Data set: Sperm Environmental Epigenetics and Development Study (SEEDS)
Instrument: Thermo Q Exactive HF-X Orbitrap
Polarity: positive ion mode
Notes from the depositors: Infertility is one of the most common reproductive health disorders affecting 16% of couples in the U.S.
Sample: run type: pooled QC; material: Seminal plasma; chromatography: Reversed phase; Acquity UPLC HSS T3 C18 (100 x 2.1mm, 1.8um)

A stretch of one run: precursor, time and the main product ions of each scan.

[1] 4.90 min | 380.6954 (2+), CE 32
72.0809 : 100
129.1027 : 70
226.1188 : 38
173.0567 : 20
239.1507 : 18
240.1349 : 16
70.0288 : 16
84.0807 : 16
361.2061 : 14
145.0615 : 13

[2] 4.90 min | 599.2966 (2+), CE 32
599.2973 : 100
110.0717 : 56
186.1241 : 54
214.1182 : 22
984.4854 : 19
570.8254 : 16
141.1016 : 14
672.3581 : 12
201.1225 : 12
126.0540 : 12

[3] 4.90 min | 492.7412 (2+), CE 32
110.0716 : 100
492.7419 : 91
72.0809 : 44
129.1022 : 32
84.0444 : 29
70.0651 : 26
84.0806 : 24
86.0961 : 23
201.1253 : 15
426.2224 : 14

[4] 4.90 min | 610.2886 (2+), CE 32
572.6194 : 100
86.0965 : 100
572.9487 : 82
110.0718 : 65
129.1022 : 55
573.2790 : 41
537.6075 : 32
216.0989 : 32
809.8889 : 29
537.9326 : 28

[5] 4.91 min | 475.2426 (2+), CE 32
110.0716 : 100
86.0964 : 82
570.6321 : 76
116.0710 : 58
570.9565 : 55
477.7610 : 36
421.2180 : 34
129.1029 : 33
143.0819 : 30
84.0445 : 29

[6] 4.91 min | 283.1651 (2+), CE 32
283.1659 : 100
260.1627 : 82
251.1572 : 47
110.0716 : 39
228.1548 : 38
219.1489 : 37
274.1595 : 28
285.0090 : 28
260.6641 : 21
301.0598 : 20

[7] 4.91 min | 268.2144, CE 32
209.0786 : 100
107.0105 : 8
81.0698 : 6
99.0807 : 4

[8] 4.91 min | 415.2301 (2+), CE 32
393.2168 : 100
415.2300 : 58
336.6743 : 43
393.7191 : 31
185.0923 : 20
84.0445 : 16
287.1779 : 14
70.0653 : 14
222.6548 : 10
86.0966 : 10

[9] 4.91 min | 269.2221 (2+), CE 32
210.0837 : 100
81.0700 : 44
209.0786 : 41
269.2231 : 38
112.1122 : 32
99.0802 : 31
260.7116 : 16
84.0811 : 16
251.7059 : 10
202.6682 : 9

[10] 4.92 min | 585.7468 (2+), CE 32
129.1023 : 100
110.0715 : 97
84.0809 : 54
104.0529 : 42
157.0973 : 37
549.9130 : 35
550.2405 : 31
828.3611 : 31
195.0867 : 29
828.8659 : 25

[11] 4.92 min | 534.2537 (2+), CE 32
110.0716 : 100
129.1020 : 37
84.0804 : 36
86.0962 : 30
84.0442 : 26
570.3599 : 20
302.8011 : 17
136.0753 : 17
74.0603 : 16
186.1281 : 14

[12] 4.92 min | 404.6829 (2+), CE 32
110.0714 : 100
227.1388 : 54
129.1022 : 45
156.0769 : 40
86.0966 : 35
84.0807 : 35
112.1121 : 27
455.2581 : 25
454.9266 : 22
114.0554 : 14

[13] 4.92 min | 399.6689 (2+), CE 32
110.0715 : 100
72.0810 : 42
156.0768 : 40
390.6812 : 35
184.0721 : 28
186.1240 : 24
104.1070 : 20
201.1239 : 20
492.7416 : 18
86.0970 : 16

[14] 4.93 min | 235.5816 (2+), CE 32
190.1227 : 100
235.5817 : 76
187.0733 : 72
199.0737 : 49
178.0685 : 32
190.5647 : 18
199.5706 : 17
227.0699 : 15
86.0961 : 14
243.0275 : 12

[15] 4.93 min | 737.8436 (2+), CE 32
715.8508 : 100
716.3427 : 63
185.0923 : 22
716.8167 : 15
576.3096 : 9
691.3386 : 8
213.0869 : 8
129.1029 : 8
552.2955 : 7
477.2384 : 6

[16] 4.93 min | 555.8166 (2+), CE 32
201.1234 : 100
110.0711 : 82
84.0444 : 60
130.0500 : 41
86.0964 : 36
147.0764 : 32
186.1224 : 28
229.1180 : 20
129.1018 : 20
101.0707 : 18

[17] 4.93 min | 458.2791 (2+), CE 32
458.2799 : 100
86.0965 : 90
129.1023 : 69
84.0809 : 44
204.1343 : 27
215.1393 : 26
673.4208 : 20
545.3272 : 14
243.1340 : 14
333.1777 : 14

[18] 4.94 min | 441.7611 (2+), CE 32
441.7613 : 100
110.0716 : 65
129.1023 : 46
84.0809 : 36
158.0918 : 34
86.0966 : 31
186.0881 : 23
201.1229 : 20
433.2504 : 18
147.1133 : 15

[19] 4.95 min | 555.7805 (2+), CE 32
201.1236 : 100
110.0714 : 91
84.0445 : 66
130.0501 : 44
86.0965 : 42
147.0764 : 32
129.1023 : 28
186.1239 : 24
229.1183 : 22
659.3469 : 19

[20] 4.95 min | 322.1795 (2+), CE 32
84.0553 : 100
302.7919 : 67
215.8970 : 65
258.8603 : 65
218.8703 : 63
241.4987 : 53
405.3808 : 49
147.2061 : 48
128.2991 : 47
81.5716 : 47

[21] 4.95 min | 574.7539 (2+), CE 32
110.0714 : 100
84.0449 : 44
84.0812 : 41
129.1034 : 39
147.0771 : 32
130.0504 : 31
86.0963 : 26
136.0765 : 24
203.1046 : 20
141.0668 : 18

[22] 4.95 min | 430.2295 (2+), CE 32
72.0809 : 100
171.1494 : 69
661.3155 : 40
199.1443 : 24
532.2729 : 17
201.1234 : 10
662.3181 : 9
183.1131 : 8
760.3851 : 6
70.0652 : 5

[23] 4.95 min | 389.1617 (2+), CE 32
150.0588 : 100
240.0973 : 73
84.0443 : 73
129.0660 : 64
212.1028 : 36
110.0714 : 29
104.0531 : 25
261.0900 : 19
106.0504 : 19
159.0928 : 18

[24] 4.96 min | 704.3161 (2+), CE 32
704.3138 : 100
259.0931 : 21
129.1022 : 19
102.0551 : 18
110.0717 : 15
216.0984 : 14
101.0714 : 13
130.0501 : 13
193.0818 : 13
355.1603 : 13

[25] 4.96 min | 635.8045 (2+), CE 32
635.8065 : 100
186.1237 : 55
110.0715 : 50
214.1184 : 22
626.8001 : 15
843.3910 : 14
1057.5060 : 13
627.2896 : 12
141.1020 : 11
583.2859 : 10

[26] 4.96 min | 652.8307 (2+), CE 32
110.0716 : 100
129.1022 : 77
185.1643 : 75
652.8251 : 44
136.0762 : 36
147.0769 : 32
101.0709 : 31
130.0501 : 25
766.3972 : 24
102.0554 : 23

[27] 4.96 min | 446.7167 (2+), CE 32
201.1238 : 100
129.1022 : 82
84.0808 : 74
110.0715 : 65
86.0962 : 52
555.3013 : 39
84.0442 : 34
72.0809 : 22
440.2069 : 19
440.5341 : 19

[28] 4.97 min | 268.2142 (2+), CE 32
209.0785 : 100
128.1125 : 23
84.0809 : 19
119.5994 : 15
112.1121 : 15
72.0445 : 11
129.1385 : 9
268.2156 : 9
98.0964 : 8
58.0655 : 6

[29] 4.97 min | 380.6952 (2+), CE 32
72.0810 : 100
349.0714 : 72
331.0602 : 44
129.1027 : 44
201.1230 : 23
110.0716 : 20
367.0703 : 19
239.1480 : 18
238.0383 : 17
226.1187 : 16

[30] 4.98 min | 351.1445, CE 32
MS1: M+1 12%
351.1445 : 100
333.1337 : 4
250.0181 : 1

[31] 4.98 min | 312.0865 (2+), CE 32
294.1335 : 100
136.0756 : 92
349.0691 : 82
182.0819 : 81
293.1132 : 76
247.1085 : 75
331.0533 : 58
276.1225 : 57
248.1280 : 45
165.0550 : 36

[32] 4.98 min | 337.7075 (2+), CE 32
203.1029 : 100
444.3180 : 75
147.1126 : 71
231.0978 : 70
74.0602 : 67
213.0242 : 61
246.1810 : 60
72.0810 : 55
129.1023 : 47
130.0868 : 37

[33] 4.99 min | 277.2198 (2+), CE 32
128.1126 : 100
84.0809 : 66
119.5994 : 50
259.1167 : 41
112.1126 : 39
231.1105 : 39
129.1391 : 33
259.2111 : 27
72.0446 : 27
218.8677 : 26

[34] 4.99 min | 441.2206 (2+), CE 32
441.2191 : 100
201.1236 : 44
110.0714 : 39
86.0967 : 34
84.0807 : 20
129.1028 : 20
512.2880 : 13
88.0389 : 11
511.9547 : 10
171.1511 : 8

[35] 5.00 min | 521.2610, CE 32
110.0708 : 100
86.0961 : 63
70.0651 : 62
129.1022 : 59
229.1544 : 43
84.0807 : 42
72.0810 : 39
84.0447 : 37
116.0704 : 37

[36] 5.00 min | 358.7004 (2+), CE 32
72.0809 : 100
171.1492 : 54
518.2592 : 34
403.2303 : 30
274.1883 : 13
199.1437 : 11
187.1087 : 8
617.3246 : 8
287.1333 : 7
239.1507 : 7

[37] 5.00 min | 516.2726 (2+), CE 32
159.1130 : 100
203.1028 : 91
231.0973 : 83
129.1023 : 77
555.5881 : 74
187.1448 : 60
110.0714 : 50
86.0965 : 44
72.0810 : 41
360.1382 : 39

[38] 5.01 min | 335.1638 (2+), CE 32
110.0714 : 100
187.1080 : 76
251.1508 : 50
118.0499 : 43
205.0832 : 40
74.0597 : 40
70.0653 : 33
324.1687 : 22
160.0606 : 20
72.0446 : 18

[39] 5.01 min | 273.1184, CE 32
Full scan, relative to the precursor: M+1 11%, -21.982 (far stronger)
273.1185 : 100
258.9009 : 7
245.0337 : 7
202.9118 : 6
141.0227 : 4
230.9062 : 3
218.8700 : 2
227.0228 : 2
240.8915 : 2
216.0514 : 2

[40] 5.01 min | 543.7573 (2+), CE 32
147.0766 : 100
130.0501 : 63
234.1091 : 49
84.0445 : 44
355.1582 : 41
227.0661 : 36
129.1026 : 36
101.0707 : 31
84.0810 : 29
209.0566 : 29

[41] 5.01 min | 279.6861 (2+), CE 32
279.6864 : 100
206.1527 : 31
149.0234 : 25
183.1497 : 8
221.0180 : 6
306.2189 : 6
206.6539 : 5
248.8983 : 5
215.0852 : 5
302.8120 : 4

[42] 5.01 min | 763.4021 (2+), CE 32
763.3971 : 100
129.1025 : 29
110.0712 : 28
138.0551 : 14
186.0763 : 12
394.0060 : 9
342.0050 : 9

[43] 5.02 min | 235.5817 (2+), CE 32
187.0734 : 100
207.0323 : 81
190.1216 : 51
235.5815 : 41
178.0676 : 41
208.0718 : 38
86.0960 : 32
220.9844 : 30
190.0586 : 26
221.9787 : 24

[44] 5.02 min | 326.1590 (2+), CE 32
70.0650 : 100
110.0711 : 90
187.1085 : 85
84.0808 : 42
186.9086 : 37
86.0960 : 34
302.7682 : 34
540.3476 : 34
128.2881 : 29

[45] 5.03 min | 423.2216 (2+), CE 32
72.0809 : 100
171.1493 : 64
647.3004 : 31
532.2725 : 20
199.1440 : 18
187.1078 : 11
648.3019 : 7
239.1496 : 5
746.3666 : 4
416.1791 : 4

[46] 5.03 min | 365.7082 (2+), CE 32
72.0809 : 100
171.1493 : 53
532.2731 : 37
403.2306 : 20
70.0652 : 17
199.1440 : 16
631.3436 : 9
287.1339 : 9
201.1230 : 9
533.2736 : 6

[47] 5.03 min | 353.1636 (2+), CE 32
74.0601 : 100
110.0714 : 99
301.1296 : 71
84.0445 : 47
90.0551 : 46
237.1286 : 37
56.0497 : 26
308.6399 : 26
402.1772 : 25
209.1400 : 25

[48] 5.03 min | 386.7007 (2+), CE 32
364.7059 : 100
308.1638 : 40
365.2069 : 29
287.1788 : 13
308.6654 : 9
70.0652 : 9
128.0707 : 9
222.6559 : 8
86.0964 : 8
230.6348 : 8

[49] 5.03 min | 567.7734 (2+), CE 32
545.7780 : 100
546.2797 : 45
530.7729 : 22
489.2397 : 15
474.2314 : 11
531.2712 : 10
173.0922 : 9
489.7397 : 6
567.7742 : 6
125.0710 : 5

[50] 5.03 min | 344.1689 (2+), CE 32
433.2043 : 100
344.1696 : 90
98.0964 : 82
227.1395 : 74
209.1279 : 56
84.0443 : 55
102.0550 : 46
128.0714 : 32
110.0606 : 30
181.1349 : 30

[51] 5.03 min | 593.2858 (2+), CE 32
186.1239 : 100
110.0714 : 77
593.2877 : 53
214.1187 : 32
141.1023 : 24
169.0972 : 21
187.1260 : 18
971.4634 : 18
127.0868 : 18
757.3660 : 15

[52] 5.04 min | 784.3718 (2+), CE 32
784.3661 : 100
136.0758 : 17
576.3137 : 8
129.1026 : 7
947.4929 : 6
552.2923 : 6
691.3378 : 6
221.0929 : 5
819.4346 : 5
477.2437 : 5

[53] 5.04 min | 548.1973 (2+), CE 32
110.0714 : 100
136.0752 : 26
129.1022 : 23
84.0811 : 20
86.0962 : 19
84.0447 : 17
237.1261 : 13
428.1589 : 10
111.0749 : 10
201.1244 : 9

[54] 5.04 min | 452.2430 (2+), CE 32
203.1027 : 100
231.0977 : 70
129.1023 : 50
673.3881 : 37
74.0601 : 34
140.0706 : 32
332.1941 : 29
84.0444 : 23
261.1556 : 22
168.0655 : 20

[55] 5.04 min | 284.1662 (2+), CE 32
286.0123 : 100
152.0340 : 73
153.0361 : 62
86.0971 : 60
110.0720 : 60
156.0770 : 55
302.0600 : 49
154.0847 : 44
155.0878 : 33
266.1249 : 32

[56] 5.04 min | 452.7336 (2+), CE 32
203.1027 : 100
231.0975 : 67
129.1023 : 55
74.0601 : 38
140.0706 : 34
673.3877 : 30
332.1937 : 28
84.0444 : 25
261.1557 : 23
84.0808 : 22

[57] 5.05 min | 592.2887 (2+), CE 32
592.2902 : 100
186.1239 : 74
110.0714 : 48
214.1186 : 25
141.1023 : 17
756.3605 : 16
169.0972 : 16
970.4653 : 15
127.0868 : 12
871.3943 : 11

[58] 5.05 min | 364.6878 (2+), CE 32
70.0653 : 100
500.2208 : 32
229.1548 : 23
87.0554 : 16
483.1935 : 11
88.0393 : 11
386.1781 : 9
308.1655 : 8
501.2176 : 8
86.0964 : 7

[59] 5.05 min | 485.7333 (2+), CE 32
485.7332 : 100
110.0714 : 79
378.6853 : 45
72.0809 : 37
419.2144 : 18
476.7278 : 17
369.6800 : 16
433.2124 : 13
312.1668 : 12
239.1508 : 12

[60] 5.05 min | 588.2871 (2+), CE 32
588.2875 : 100
531.7449 : 19
532.2451 : 8
222.6558 : 4
171.0766 : 3
287.1786 : 3
175.1194 : 3
126.0552 : 3
129.0659 : 2
112.0870 : 2

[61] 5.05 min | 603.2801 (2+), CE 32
603.2813 : 100
110.0714 : 11
186.1239 : 9
550.7595 : 7
594.7700 : 7
536.7623 : 5
450.1953 : 5
551.2567 : 5
594.2778 : 4
482.2279 : 3

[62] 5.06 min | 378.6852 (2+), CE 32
110.0715 : 100
378.6845 : 91
312.1667 : 47
369.6793 : 29
72.0809 : 24
326.1636 : 22
239.1509 : 17
335.1687 : 14
312.6686 : 11
514.2620 : 11

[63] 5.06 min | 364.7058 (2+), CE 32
70.0653 : 100
500.2212 : 25
229.1547 : 20
87.0553 : 16
88.0394 : 11
364.7050 : 11
483.1947 : 9
386.1772 : 8
466.1692 : 7
501.2190 : 6

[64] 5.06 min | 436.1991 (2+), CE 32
436.1988 : 100
110.0714 : 88
369.6800 : 33
427.1935 : 20
378.6859 : 18
383.6778 : 17
187.1077 : 16
370.1804 : 10
629.2912 : 9
392.6815 : 8

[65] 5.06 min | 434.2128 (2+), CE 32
434.2125 : 100
110.0713 : 46
72.0808 : 37
156.0780 : 12
419.7151 : 11
532.2676 : 10
845.4423 : 9
70.0653 : 9
86.0959 : 9
239.1525 : 8

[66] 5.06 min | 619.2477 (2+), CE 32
619.2469 : 100
186.1237 : 48
110.0714 : 47
610.2429 : 30
587.7460 : 22
566.7238 : 19
610.7393 : 18
214.1200 : 16
141.1019 : 11
169.0972 : 11

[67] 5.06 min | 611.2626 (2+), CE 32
611.2659 : 100
110.0716 : 24
602.2583 : 14
602.7524 : 14
340.1567 : 12
186.1236 : 11
361.1706 : 10
573.2770 : 10
86.0965 : 9
603.2540 : 7

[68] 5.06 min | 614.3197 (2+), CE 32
332.1450 : 100
129.1024 : 75
605.7759 : 63
186.1240 : 58
592.8185 : 47
110.0717 : 38
605.2600 : 36
185.0930 : 34
235.0912 : 29
896.5045 : 29

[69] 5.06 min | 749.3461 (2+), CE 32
136.0758 : 100
749.3527 : 63
216.0979 : 31
221.0931 : 28
193.0807 : 25
129.1024 : 24
740.8333 : 23
1090.5195 : 21
303.1280 : 16
741.3345 : 15

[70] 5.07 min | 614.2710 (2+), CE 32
332.1447 : 100
129.1026 : 59
605.7808 : 53
592.8183 : 53
110.0715 : 46
186.1240 : 43
138.0557 : 37
593.3104 : 33
86.0964 : 29
605.2650 : 29

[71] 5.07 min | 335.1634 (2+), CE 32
110.0714 : 100
156.0770 : 57
72.0809 : 32
239.1505 : 24
312.1669 : 19
514.2619 : 14
486.2667 : 14
256.1762 : 8
241.1297 : 8
385.2193 : 8

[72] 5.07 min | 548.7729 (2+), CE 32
186.1239 : 100
548.7728 : 83
156.0769 : 38
214.1185 : 35
883.4280 : 30
110.0714 : 28
669.3318 : 26
141.1023 : 22
169.0971 : 20
784.3612 : 19

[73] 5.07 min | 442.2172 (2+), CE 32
442.2172 : 100
335.1695 : 65
72.0809 : 61
110.0715 : 54
156.0770 : 49
335.6709 : 16
187.1081 : 11
239.1510 : 9
514.2618 : 8
486.2668 : 8

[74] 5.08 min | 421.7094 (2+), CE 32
70.0653 : 100
182.0814 : 46
129.0662 : 37
229.1543 : 36
240.0982 : 34
84.0446 : 32
136.0758 : 27
87.0554 : 26
614.2756 : 20
165.0548 : 19

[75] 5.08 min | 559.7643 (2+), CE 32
559.7643 : 100
491.2343 : 40
491.7363 : 15
186.1239 : 11
110.0714 : 11
450.1956 : 6
156.0768 : 5
551.2525 : 4
426.7127 : 4
214.1185 : 4

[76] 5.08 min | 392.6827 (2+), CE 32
392.6830 : 100
110.0715 : 81
156.0771 : 52
335.1695 : 35
187.1078 : 23
72.0809 : 13
335.6710 : 9
369.6799 : 6
70.0654 : 6
241.1299 : 6

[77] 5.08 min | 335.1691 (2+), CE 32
335.1700 : 100
110.0714 : 66
156.0769 : 40
72.0809 : 20
239.1507 : 15
312.1662 : 15
486.2659 : 9
514.2632 : 8
241.1299 : 7
357.2231 : 5

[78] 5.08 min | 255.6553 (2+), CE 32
156.0772 : 100
110.0713 : 58
86.0965 : 52
246.6506 : 50
197.1284 : 39
269.1614 : 32
84.0446 : 28
196.1452 : 18
224.1405 : 12
83.0605 : 10

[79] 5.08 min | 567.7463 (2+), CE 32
567.7469 : 100
110.0715 : 26
340.1580 : 18
361.1698 : 16
499.2163 : 16
559.2374 : 14
558.7489 : 12
186.1239 : 8
156.0770 : 8
331.6448 : 7

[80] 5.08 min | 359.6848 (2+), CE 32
72.0809 : 100
110.0714 : 94
335.1690 : 84
392.6825 : 66
156.0772 : 56
354.8334 : 42
148.0602 : 41
84.0444 : 39
102.0549 : 34
331.4980 : 30

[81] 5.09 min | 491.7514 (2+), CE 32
491.7512 : 100
72.0808 : 85
171.1492 : 41
156.0769 : 35
110.0713 : 30
784.3597 : 20
335.1690 : 14
669.3331 : 11
199.1443 : 11
442.2154 : 9

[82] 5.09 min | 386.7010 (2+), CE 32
364.7090 : 100
72.0810 : 62
110.0722 : 47
227.1400 : 44
308.1667 : 43
84.0444 : 35
102.0546 : 30
86.0961 : 24
186.1236 : 21
70.0652 : 18

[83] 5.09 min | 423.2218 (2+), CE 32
70.0653 : 100
87.0555 : 28
229.1552 : 24
71.0688 : 18
423.2280 : 17
88.0397 : 15
616.2841 : 14
230.1586 : 14
86.0964 : 11
599.2379 : 9

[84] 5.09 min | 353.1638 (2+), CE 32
110.0710 : 100
129.1033 : 88
644.7896 : 68
263.3220 : 64
609.1996 : 55
71.7084 : 55

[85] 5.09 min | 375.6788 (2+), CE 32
375.6801 : 100
110.0715 : 51
319.1367 : 25
72.0812 : 25
70.0654 : 25
86.0964 : 15
84.0453 : 10
130.0869 : 9
245.0760 : 9
156.0767 : 9

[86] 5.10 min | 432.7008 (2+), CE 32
432.7002 : 100
376.1576 : 14
110.0711 : 11
70.0653 : 8
201.1246 : 8
424.1877 : 7
72.0808 : 6
87.0551 : 5
326.1645 : 4
204.0984 : 4

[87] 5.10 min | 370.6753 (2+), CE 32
72.0808 : 100
110.0715 : 41
185.1662 : 39
528.1881 : 38
86.0966 : 38
84.0444 : 32
641.2744 : 25
370.6719 : 15
130.0512 : 14
399.6854 : 14

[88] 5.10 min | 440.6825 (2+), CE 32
440.6830 : 100
431.6735 : 37
432.1701 : 25
364.1163 : 19
254.1260 : 18
110.0714 : 18
70.0654 : 15
384.1357 : 15
284.0636 : 12
375.1392 : 11

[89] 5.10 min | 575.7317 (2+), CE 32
110.0715 : 100
575.7249 : 93
186.1237 : 61
129.1021 : 31
84.0445 : 30
156.0768 : 28
136.0753 : 27
147.0770 : 26
84.0806 : 25
553.2314 : 25

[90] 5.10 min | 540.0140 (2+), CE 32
110.0715 : 100
529.2657 : 32
86.0965 : 30
529.0187 : 29
129.1025 : 26
84.0809 : 25
98.0965 : 17
84.0443 : 17
156.0758 : 15
502.7567 : 15

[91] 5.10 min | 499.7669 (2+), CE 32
116.0706 : 100
86.0965 : 72
110.0715 : 47
70.0652 : 47
129.1022 : 44
84.0808 : 31
112.0867 : 30
643.2800 : 29
84.0444 : 26
883.4480 : 20

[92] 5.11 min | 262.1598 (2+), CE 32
84.0810 : 100
230.6446 : 67
207.6416 : 54
221.6379 : 38
198.6356 : 37
199.1324 : 24
376.2224 : 18
208.1433 : 17
189.6318 : 17
212.6331 : 16

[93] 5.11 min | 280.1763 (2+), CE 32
299.0616 : 100
206.1535 : 25
72.0809 : 22
221.0191 : 20
248.9019 : 17
104.1082 : 13
489.3272 : 13
90.0551 : 12
272.1876 : 12
150.0265 : 12

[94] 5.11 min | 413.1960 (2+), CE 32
70.0652 : 100
301.1411 : 20
229.1566 : 17
87.0556 : 16
110.0723 : 16
597.2476 : 15
580.2213 : 13
88.0391 : 11
112.0881 : 9
86.0966 : 9

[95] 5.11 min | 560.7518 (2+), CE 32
491.7397 : 100
110.0717 : 93
86.0961 : 40
84.0444 : 31
492.2366 : 27
186.1237 : 25
129.1022 : 21
130.0493 : 19
84.0802 : 19
156.0770 : 18

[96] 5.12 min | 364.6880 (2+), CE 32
70.0652 : 100
500.2248 : 34
87.0556 : 22
229.1539 : 18
290.6330 : 14
88.0395 : 13
483.1974 : 12
136.0763 : 12
441.1829 : 12
86.0967 : 12

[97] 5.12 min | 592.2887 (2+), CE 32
110.0713 : 100
84.0443 : 49
84.0807 : 43
129.1024 : 42
86.0962 : 30
186.1241 : 18
102.0553 : 17
524.7415 : 16
101.0711 : 15
702.3187 : 14

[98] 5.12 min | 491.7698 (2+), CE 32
116.0706 : 100
129.1023 : 42
491.7682 : 39
84.0808 : 21
867.4689 : 18
70.0652 : 17
420.2405 : 16
86.0964 : 15
434.2380 : 12
240.1341 : 11

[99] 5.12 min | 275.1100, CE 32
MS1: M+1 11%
275.1100 : 100
217.1046 : 6

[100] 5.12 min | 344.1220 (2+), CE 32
130.0653 : 100
110.0715 : 96
88.0394 : 89
159.0921 : 58
188.0709 : 58
321.1183 : 52
253.0930 : 52
305.5993 : 21
368.1194 : 19
344.1174 : 18

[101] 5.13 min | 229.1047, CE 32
116.0707 : 100
86.0965 : 49
70.0652 : 8

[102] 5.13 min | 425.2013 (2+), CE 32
110.0715 : 100
60.0447 : 81
546.2858 : 55
417.2453 : 40
84.0447 : 39
129.1026 : 34
72.0812 : 34
84.0811 : 33
419.2229 : 33
416.1945 : 33

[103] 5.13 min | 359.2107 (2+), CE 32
313.0548 : 100
147.0772 : 33
120.0816 : 30
84.0447 : 30
129.1033 : 27
72.0810 : 25
203.1037 : 22
86.0964 : 21
84.0812 : 20
269.0296 : 19

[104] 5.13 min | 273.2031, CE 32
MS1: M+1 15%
258.9012 : 100
202.9115 : 73
60.0559 : 39
230.9068 : 23
240.8918 : 21
218.8684 : 20
216.8904 : 12
164.8988 : 9
67.9342 : 7

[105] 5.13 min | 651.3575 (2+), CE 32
110.0716 : 100
185.1647 : 90
129.1023 : 89
147.0769 : 42
101.0710 : 40
756.1002 : 34
130.0506 : 33
156.0762 : 30
102.0549 : 26
140.0710 : 25

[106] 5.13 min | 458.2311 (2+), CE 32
129.1026 : 100
110.0716 : 90
86.0963 : 76
72.0809 : 71
84.0441 : 63
84.0806 : 56
70.0652 : 55
101.0710 : 41
458.2348 : 32
240.1374 : 30

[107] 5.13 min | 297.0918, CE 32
297.0938 : 100
283.0305 : 10
281.0506 : 9
265.0191 : 4
266.9936 : 3
195.0607 : 2
229.1052 : 2
73.0469 : 2
225.0434 : 2
165.0499 : 1

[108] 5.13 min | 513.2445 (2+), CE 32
513.2434 : 100
110.0718 : 59
130.0504 : 35
86.0965 : 35
84.0445 : 34
1004.5190 : 34
465.2277 : 32
129.1028 : 31
147.0769 : 30
84.0806 : 29

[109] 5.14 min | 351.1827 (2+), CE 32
351.1844 : 100
294.6411 : 56
295.1440 : 15
70.0650 : 14
336.9321 : 13
86.0958 : 13
84.0443 : 10
112.0871 : 7
102.0555 : 6
57.7930 : 6

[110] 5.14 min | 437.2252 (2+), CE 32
393.2166 : 100
415.2296 : 54
336.6747 : 45
393.7176 : 31
185.0924 : 20
415.7313 : 18
287.1768 : 15
84.0445 : 12
222.6561 : 9
358.6869 : 8

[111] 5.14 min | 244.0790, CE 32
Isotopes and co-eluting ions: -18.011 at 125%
244.0777 : 100
185.9099 : 14
229.9316 : 12
181.9177 : 11
85.0285 : 11
226.0681 : 8
214.1198 : 8
215.9534 : 6
76.0764 : 5

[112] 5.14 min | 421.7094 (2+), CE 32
70.0652 : 100
229.1552 : 35
614.2781 : 23
110.0710 : 23
399.2336 : 22
87.0553 : 20
341.1180 : 18
84.0446 : 14
213.1257 : 14
86.0965 : 13

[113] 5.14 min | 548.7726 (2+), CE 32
110.0715 : 100
201.1232 : 34
86.0964 : 31
84.0445 : 26
136.0756 : 23
186.1233 : 20
129.1020 : 20
548.7717 : 19
84.0806 : 16
237.1251 : 14

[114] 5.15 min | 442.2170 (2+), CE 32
110.0711 : 100
442.2122 : 76
86.0962 : 66
201.1231 : 59
72.0808 : 45
335.1657 : 42
156.0764 : 37
512.6177 : 30
129.1026 : 28
84.0806 : 26

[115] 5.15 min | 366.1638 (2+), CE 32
72.0809 : 100
433.2042 : 94
84.0446 : 93
154.0499 : 86
102.0551 : 54
110.0727 : 50
70.0652 : 45
335.1690 : 44
235.1077 : 41
130.0504 : 29

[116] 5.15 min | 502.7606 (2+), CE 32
502.7608 : 100
116.0707 : 34
129.1023 : 23
86.0967 : 21
110.0716 : 17
445.2296 : 17
431.2303 : 13
70.0654 : 11
84.0809 : 11
861.4656 : 9

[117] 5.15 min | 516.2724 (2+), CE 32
507.2676 : 100
129.1024 : 63
332.1929 : 50
507.7663 : 46
102.0550 : 40
84.0445 : 38
140.0706 : 32
84.0808 : 31
261.1559 : 28
431.2619 : 27

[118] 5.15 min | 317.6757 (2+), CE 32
317.6762 : 100
130.0491 : 46
294.6692 : 37
153.0399 : 31
110.0709 : 30
156.0764 : 25
203.6281 : 21
226.6313 : 15
84.0444 : 15
308.6700 : 14
